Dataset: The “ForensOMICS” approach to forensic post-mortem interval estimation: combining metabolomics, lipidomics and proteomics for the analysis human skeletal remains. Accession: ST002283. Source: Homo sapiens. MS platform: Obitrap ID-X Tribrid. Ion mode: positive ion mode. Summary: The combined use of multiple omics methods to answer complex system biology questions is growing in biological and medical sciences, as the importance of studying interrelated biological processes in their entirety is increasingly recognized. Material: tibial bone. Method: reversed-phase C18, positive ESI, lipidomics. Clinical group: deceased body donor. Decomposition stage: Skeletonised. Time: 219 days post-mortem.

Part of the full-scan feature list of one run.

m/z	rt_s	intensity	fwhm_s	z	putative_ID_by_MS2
659.481	388	5.8e6	9	-
725.520	388	5.7e6	6	2
637.468	388	5.1e6	7	1
747.533	388	4.5e6	6	2
658.509	388	3.8e6	6	1
769.546	388	3.7e6	6	2
702.535	388	3.1e6	6	1
600.467	388	2.6e6	6	-
746.562	388	2.5e6	6	-
813.572	388	2.3e6	6	2
733.517	388	2.2e6	6	2
644.494	388	2.1e6	6	1
689.993	388	2.1e6	9	-
732.549	388	1.9e6	7	1
755.530	388	1.9e6	4	1
790.587	388	1.8e6	3	1
835.584	388	1.6e6	3	2
688.520	388	1.6e6	6	-
540.446	388	1.4e6	5	1
857.597	388	1.3e6	6	2
948.717	388	1.3e6	6	1
992.743	388	1.3e6	3	1
1036.769	388	1.3e6	3	1
1080.795	388	1.2e6	3	1
1124.822	388	1.2e6	3	1
584.472	388	1.2e6	3	-
834.613	388	1.1e6	3	1
628.499	388	1.1e6	5	1
766.558	388	1.0e6	4	1	PG 34:1, C40H77O10P [M+NH4]+
1168.847	388	1.0e6	3	1
776.571	388	1.0e6	2	1
466.410	388	1.0e6	5	1
510.436	388	9.3e5	3	1
964.712	388	9.0e5	2	1
772.613	388	8.4e5	5	1
483.376	388	8.2e5	7	1
820.687	389	1.4e7	6	1
703.507	389	6.4e6	6	-
791.558	389	3.0e6	6	1
712.006	389	2.0e6	6	2
